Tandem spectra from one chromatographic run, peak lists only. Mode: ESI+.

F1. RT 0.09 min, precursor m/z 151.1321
strong (>30%): 134.095 135.103
medium (5-30%): 106.062 120.081 122.094 132.004 136.106 151.131
weak (<5%): 91.052 94.060 107.006 107.077 115.051 117.958 119.047 121.080 123.101 133.086 135.045 139.061 148.109 149.117

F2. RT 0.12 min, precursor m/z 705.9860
strong (>30%): 644.007 705.984
medium (5-30%): 191.960 282.912 284.867 411.871 422.059 573.571 602.025 602.066 603.018 603.996 616.345 616.701 617.977 619.274 622.035 642.759 645.018 645.962 646.018 648.549

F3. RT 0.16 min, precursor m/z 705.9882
strong (>30%): 644.005 705.978
medium (5-30%): 206.923 304.804 393.877 416.817 529.784 532.862 532.977 549.026 582.005 583.042 589.166 594.714 602.030 643.779 645.009 646.011 669.856 672.599 686.200 689.969

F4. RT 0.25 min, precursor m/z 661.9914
strong (>30%): 659.982
medium (5-30%): 661.983
weak (<5%): 122.925 150.977 180.893 193.039 242.929 258.900 275.843 320.886 324.991 346.889 362.925 388.848 394.866 410.838 422.926 440.865 447.903 455.142 523.140 659.875

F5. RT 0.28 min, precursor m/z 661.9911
strong (>30%): 659.984
medium (5-30%): 180.903 196.876 203.052 212.853 219.024 298.827 300.863 304.741 365.107 444.676 446.683 574.653
weak (<5%): 114.889 262.842 302.742 330.833 364.118 412.716 414.760 448.725 480.880

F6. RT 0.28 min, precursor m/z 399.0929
strong (>30%): 180.903 219.025
medium (5-30%): 118.089 158.924 162.047 164.929 182.902 196.876 198.971 204.053 216.833 216.881 217.035 220.027 221.031 242.963 244.894 255.139 284.864 300.862 300.966 342.846

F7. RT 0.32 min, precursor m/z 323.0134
strong (>30%): 142.947 145.047 203.050
medium (5-30%): 97.030 98.981 123.081 124.936 127.039 136.926 144.060 158.965 163.054 178.006 202.969 227.133 231.046 233.981 244.081 256.983 271.068 287.125 299.328

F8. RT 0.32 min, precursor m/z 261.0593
strong (>30%): 98.984 261.058
medium (5-30%): 78.932 97.026 116.067 125.005 127.038 130.100 136.929 145.050 150.123 163.058 164.925 185.082 197.094 202.105 203.050 209.050 229.035 243.050 249.006 259.038

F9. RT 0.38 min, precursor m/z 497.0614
strong (>30%): 261.058
medium (5-30%): 136.062 168.071 174.920 191.890 203.051 211.060 228.055 241.115 252.915 259.043 262.057 281.010 284.927 288.053 288.864 316.993 320.903 337.194 342.934 373.971 423.917

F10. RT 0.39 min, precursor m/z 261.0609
strong (>30%): 98.983 146.999 203.051 229.031 238.932
medium (5-30%): 97.027 122.012 127.003 136.929 139.033 141.016 145.975 150.948 165.005 171.005 172.952 175.041 186.017 193.039 213.929 238.028 242.932

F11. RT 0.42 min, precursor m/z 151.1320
strong (>30%): 134.096 135.104 151.130
medium (5-30%): 106.062 108.071 110.033 110.974 119.019 120.077 122.091 135.130 136.010 136.106 137.096
weak (<5%): 91.054 92.054 104.053 110.009 115.051 132.005 135.033 135.052

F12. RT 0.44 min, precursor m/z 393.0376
strong (>30%): 156.980 174.991 275.006 293.016
medium (5-30%): 110.974 138.969 157.984 193.000 256.993 276.009
weak (<5%): 68.920 175.995 203.051 211.013 221.953 261.064 274.920 274.968 277.011 277.946 285.996 295.023

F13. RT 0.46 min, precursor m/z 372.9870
strong (>30%): 136.931 156.980 174.991 254.956 272.967 275.009
medium (5-30%): 133.103 138.971 154.942 157.990 164.910 203.051 218.968 244.122 255.040 261.890 276.008 290.973 294.017 347.994 371.117 371.251

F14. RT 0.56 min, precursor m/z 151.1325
strong (>30%): 134.096 135.104
medium (5-30%): 120.082 122.095 132.002 136.107 151.131
weak (<5%): 88.024 90.978 91.056 104.007 104.984 106.059 107.074 109.039 109.085 115.962 121.077 123.098 143.967 149.111

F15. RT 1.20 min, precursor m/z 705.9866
strong (>30%): 644.008
medium (5-30%): 177.046 229.919 360.944 436.000 436.332 456.978 471.934 483.981 537.060 548.112 582.000 602.028 616.913 622.035 638.000 645.005 646.001 647.992 690.017 691.989 705.983

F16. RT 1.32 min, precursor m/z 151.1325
strong (>30%): 134.094 135.103
medium (5-30%): 107.076 108.084 112.002 120.076 120.096 121.091 128.015 132.002 132.080 136.132
weak (<5%): 91.050 135.052 136.106 145.062 148.108

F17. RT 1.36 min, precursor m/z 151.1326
strong (>30%): 134.096 135.103
medium (5-30%): 105.073 107.072 110.009 111.010 120.079 122.019 132.000 136.106 151.130
weak (<5%): 105.058 110.975 118.064 118.924 120.055 122.088 123.098 128.022 137.113 143.023 149.115

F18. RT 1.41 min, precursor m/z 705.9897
strong (>30%): 644.012
medium (5-30%): 309.936 350.066 393.963 407.846 428.890 462.997 502.942 518.004 552.444 606.787 612.118 622.035 635.760 638.734 640.959 645.008 646.020 648.215 668.996 690.022 705.981

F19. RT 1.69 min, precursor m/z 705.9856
strong (>30%): 602.017 644.011
medium (5-30%): 201.921 308.019 323.995 365.134 390.952 440.972 482.905 517.982 522.008 562.009 603.028 621.981 622.035 635.424 644.087 645.010 646.014 648.428 685.975 705.979

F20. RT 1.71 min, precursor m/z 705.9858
strong (>30%): 644.007
medium (5-30%): 243.892 274.078 311.835 365.138 388.873 455.835 455.992 508.914 520.749 554.969 562.024 571.228 575.808 577.974 602.031 610.829 644.127 645.011 646.013 658.721 690.027

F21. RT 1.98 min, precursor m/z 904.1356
strong (>30%): 283.104 644.008 645.014
medium (5-30%): 279.209 284.114 411.928 511.904 519.011 578.907 602.012 642.906 645.472 648.144 650.909 713.333 805.872 855.995 882.232
weak (<5%): 289.213 444.959 510.905 646.963

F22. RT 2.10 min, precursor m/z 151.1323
strong (>30%): 135.104 151.131
medium (5-30%): 108.987 117.958 120.075 122.098 128.986 132.001 132.896 133.001 134.095 136.105 137.116 138.087 149.011
weak (<5%): 135.881

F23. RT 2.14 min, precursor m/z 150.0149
strong (>30%): 134.096 135.102
medium (5-30%): 99.035 105.074 110.011 120.079 121.083 122.095 123.008 128.020 128.988 132.001 132.079 136.107 148.040 150.011
weak (<5%): 98.975 104.044 116.929 138.096 138.930

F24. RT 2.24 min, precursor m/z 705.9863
strong (>30%): 644.009 645.014
medium (5-30%): 411.900 411.968 432.136 444.955 446.190 452.933 477.958 502.897 510.828 538.224 558.049 562.024 571.209 593.958 601.539 602.020 619.982 658.828 704.030 705.981

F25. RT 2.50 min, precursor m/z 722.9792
strong (>30%): 644.006
medium (5-30%): 132.101 243.973 292.203 334.889 346.875 455.916 464.133 560.765 561.000 563.856 590.935 596.279 600.904 601.544 605.783 610.883 616.108 618.076 622.055 652.138 705.990

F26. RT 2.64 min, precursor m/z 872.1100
strong (>30%): 644.009
medium (5-30%): 251.083 252.053 252.089 645.009 646.013
weak (<5%): 214.915 247.123 267.004 435.859 448.421 502.884 544.870 571.400 635.555 637.558 639.675 645.098 653.964 661.129 724.095 847.956

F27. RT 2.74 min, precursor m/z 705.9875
strong (>30%): 644.007 645.015
medium (5-30%): 134.925 135.001 211.145 295.194 333.812 353.025 477.981 488.564 489.994 496.691 502.081 506.811 521.981 540.008 540.193 559.338 602.012 613.045 633.019 685.992

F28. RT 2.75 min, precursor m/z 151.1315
strong (>30%): 134.096 135.104
medium (5-30%): 94.066 106.065 110.977 115.980 120.078 122.094 124.012 128.025 132.001 134.029 134.943 136.106 146.994 151.130
weak (<5%): 134.999 138.181

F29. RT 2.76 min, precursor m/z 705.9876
strong (>30%): 644.013 645.009
medium (5-30%): 374.977 394.885 415.941 435.921 480.023 482.840 484.341 532.298 538.021 556.841 558.026 579.861 602.019 619.973 622.031 623.059 637.981 660.019 686.837 705.987

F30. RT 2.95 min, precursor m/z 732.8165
strong (>30%): 644.010
medium (5-30%): 240.951 309.163 337.155 383.016 393.064 413.918 439.936 457.945 477.298 487.974 502.867 519.556 523.186 568.829 616.370 619.943 622.036 636.258 659.942 685.086 711.060

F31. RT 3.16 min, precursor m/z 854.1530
strong (>30%): 644.008
medium (5-30%): 233.117 235.082 237.142 490.938 513.549 600.071 607.823 611.971 622.046 623.799 645.006 646.002 668.225 715.925 746.066 768.978 776.341 784.441 806.071 806.789 822.951

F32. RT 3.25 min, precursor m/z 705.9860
strong (>30%): 644.011
medium (5-30%): 266.108 376.003 386.678 393.984 415.965 418.974 493.282 504.184 519.991 539.361 588.157 601.422 602.023 622.018 623.049 627.498 630.073 644.103 645.024 646.012 650.808

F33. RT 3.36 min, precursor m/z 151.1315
strong (>30%): 134.095 135.105 151.131
medium (5-30%): 94.066 106.016 107.078 120.909 123.061 132.005 133.969 136.106
weak (<5%): 110.012 120.083 121.082 128.014 128.986 129.020 135.151 137.984 148.111

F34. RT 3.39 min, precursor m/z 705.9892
strong (>30%): 644.012
medium (5-30%): 363.934 365.134 455.984 499.352 520.005 539.999 570.962 575.207 582.005 589.012 605.269 619.953 622.053 622.488 623.049 643.386 645.017 659.970 685.961 690.012 695.302

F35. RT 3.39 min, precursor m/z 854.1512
strong (>30%): 644.008
medium (5-30%): 271.111 303.028 366.200 390.122 402.990 450.079 488.925 517.286 580.220 610.151 645.005 653.572 660.628 667.603 672.863 675.980 695.869 696.022 714.945 716.804 819.341

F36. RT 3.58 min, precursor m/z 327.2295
strong (>30%): 185.165 244.127
medium (5-30%): 120.081 138.024 141.097 147.074 169.127 193.083 227.100 233.248 246.157 250.907 267.107 283.082 285.281 290.101 292.084 301.079 304.072 311.217 319.095 327.229

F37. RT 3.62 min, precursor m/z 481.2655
strong (>30%): 481.261
medium (5-30%): 119.045 143.113 262.926 267.974 269.119 274.873 282.953 299.177 300.870 316.955 330.092 358.977 382.133 382.417 391.976 406.124 410.778 425.004 433.515 464.969 466.481

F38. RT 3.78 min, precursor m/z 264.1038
strong (>30%): 160.047 264.100
medium (5-30%): 103.054 120.084 131.003 133.047 138.056 142.051 149.013 151.049 168.064 169.059 174.992 187.991 199.117 200.062 215.026 224.927 228.031 239.031 245.119 249.091

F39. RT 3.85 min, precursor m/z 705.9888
strong (>30%): 644.008
medium (5-30%): 188.914 359.660 363.095 366.078 444.935 459.878 460.863 470.971 476.972 486.898 511.940 562.605 564.887 602.020 644.229 644.967 645.018 646.005 647.917 704.247 705.985

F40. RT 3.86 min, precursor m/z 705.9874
strong (>30%): 644.011
medium (5-30%): 233.126 255.143 339.886 399.283 400.429 434.941 437.206 448.004 485.779 510.496 539.555 542.935 557.979 583.970 600.012 644.168 645.011 645.058 674.537 686.003 693.907

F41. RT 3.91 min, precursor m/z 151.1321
strong (>30%): 134.097 135.104
medium (5-30%): 120.078 132.007 136.107 148.111 151.129
weak (<5%): 93.067 97.968 105.066 106.067 110.010 110.060 119.026 121.087 122.059 128.011 128.981 132.078 134.059 134.943 135.154

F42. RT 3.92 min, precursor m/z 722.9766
strong (>30%): 644.007
medium (5-30%): 332.933 339.157 428.895 457.000 471.887 474.840 486.301 493.923 495.938 503.898 521.445 531.486 560.850 571.676 594.890 603.031 622.029 630.038 633.925 645.015 649.701

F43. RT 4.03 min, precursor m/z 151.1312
strong (>30%): 134.097 135.103 151.129
medium (5-30%): 55.965 105.070 107.070 118.068 120.081 132.003 133.083 136.107 146.999
weak (<5%): 106.063 119.080 122.094 140.988 148.106

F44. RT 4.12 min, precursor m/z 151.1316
strong (>30%): 134.096 135.104 151.130
medium (5-30%): 91.056 94.062 104.050 108.079 109.083 116.932 120.082 122.096 126.863 126.995 132.005 132.076 132.092 136.104 149.020 149.064
weak (<5%): 110.014 122.061 127.031

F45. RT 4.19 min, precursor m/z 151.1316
strong (>30%): 135.104
medium (5-30%): 104.009 110.979 116.931 132.004 134.096 136.034 136.106 148.108 151.128
weak (<5%): 91.052 108.077 117.071 120.079 122.092 128.061 128.983 134.980 137.118 138.094 146.028 149.086

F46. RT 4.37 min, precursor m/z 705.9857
strong (>30%): 644.010
medium (5-30%): 285.177 368.989 395.487 446.817 447.937 480.809 503.010 513.951 518.989 531.005 538.044 554.712 602.022 622.034 645.009 646.012 656.869 659.227 670.460 672.869 705.987

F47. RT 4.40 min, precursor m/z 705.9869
strong (>30%): 644.011
medium (5-30%): 104.058 256.002 318.872 346.816 372.077 403.082 462.403 500.923 528.970 573.991 585.453 586.971 597.480 598.293 602.012 602.853 614.510 622.020 636.886 645.007 661.216

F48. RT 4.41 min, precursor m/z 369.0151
strong (>30%): 120.979 155.958 191.002 204.973 212.985 217.200 230.941 232.953 233.224 242.899 262.184 278.983 288.984 292.925 307.119 326.886 336.951 339.003 348.997 355.963 360.007 360.109

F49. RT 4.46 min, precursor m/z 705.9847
strong (>30%): 644.007 645.015
medium (5-30%): 186.955 235.949 319.981 361.777 382.939 418.461 419.896 426.993 468.991 490.761 582.004 602.024 619.250 619.314 625.356 635.977 644.109 685.988 703.497 705.983

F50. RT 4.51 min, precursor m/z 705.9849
strong (>30%): 644.009
medium (5-30%): 214.918 235.109 325.987 326.868 338.198 339.054 367.019 372.818 377.931 436.936 458.939 526.707 562.034 583.202 597.850 598.366 602.028 603.015 645.014 685.973 705.987

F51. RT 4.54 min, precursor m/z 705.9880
strong (>30%): 644.011
medium (5-30%): 119.050 271.288 385.080 387.196 393.372 398.703 407.948 452.011 470.950 475.986 484.009 520.001 541.008 580.120 602.026 602.995 617.755 622.024 645.018 664.388 685.967

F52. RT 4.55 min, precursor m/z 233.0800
strong (>30%): 233.077
medium (5-30%): 119.013 119.981 123.957 130.059 143.948 146.996 149.011 154.997 164.990 172.958 174.987 183.928 197.990 199.134 201.944 204.990 206.086 209.068 212.010 215.981 229.941

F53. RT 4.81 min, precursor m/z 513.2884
strong (>30%): 245.116
medium (5-30%): 123.937 126.057 148.058 171.149 199.148 217.129 233.160 246.121 263.126 323.952 325.186 342.177 347.413 352.158 391.736 414.218 414.711 415.218 415.722 447.975 455.261

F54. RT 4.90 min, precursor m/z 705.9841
strong (>30%): 644.010
medium (5-30%): 303.101 363.182 421.860 513.581 532.882 533.236 535.444 535.955 566.899 575.976 602.015 602.692 622.046 645.012 646.013 646.064 661.416 669.888 685.998 686.765 705.984

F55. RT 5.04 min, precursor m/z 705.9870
strong (>30%): 644.007
medium (5-30%): 135.001 197.137 279.236 344.005 355.040 381.798 414.907 436.034 452.888 453.108 487.443 509.543 548.677 582.010 591.817 602.027 622.015 630.468 645.008 645.999 677.839

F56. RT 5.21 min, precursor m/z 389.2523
strong (>30%): 149.021 162.099 230.947 233.114 297.989 299.154 311.941 319.989 333.958 339.003 360.012 362.015 379.000 389.248
medium (5-30%): 113.984 201.082 347.253 358.009 358.770 368.997 373.153 387.249

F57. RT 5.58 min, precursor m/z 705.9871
strong (>30%): 644.007 645.012
medium (5-30%): 191.965 242.003 250.986 329.944 365.116 399.160 445.103 450.768 479.013 562.827 580.892 587.169 599.764 602.026 622.026 623.025 628.785 644.088 673.902 703.028

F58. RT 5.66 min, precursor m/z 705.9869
strong (>30%): 644.009
medium (5-30%): 203.125 279.003 334.668 371.130 374.049 375.833 404.750 436.820 451.470 455.929 481.949 538.825 557.458 560.945 602.034 614.411 626.791 637.991 645.006 646.009 705.989

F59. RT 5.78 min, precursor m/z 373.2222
strong (>30%): 177.009 197.011 209.998 225.933 229.918 230.953 237.974 265.064 283.938 286.968 289.993 305.124 317.931 329.999 338.004 338.999 339.143 348.999 351.021 351.110 351.976 373.220

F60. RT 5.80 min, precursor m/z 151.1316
strong (>30%): 134.096 135.103
medium (5-30%): 120.080 136.106 151.131
weak (<5%): 91.059 95.084 101.031 103.058 105.055 105.069 106.067 107.076 110.012 119.043 121.090 123.101 128.018 129.023 132.003 133.004 137.109

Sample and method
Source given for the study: mixed oral bacterial isolates
MS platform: maXis
Material: biofilm extract
Title: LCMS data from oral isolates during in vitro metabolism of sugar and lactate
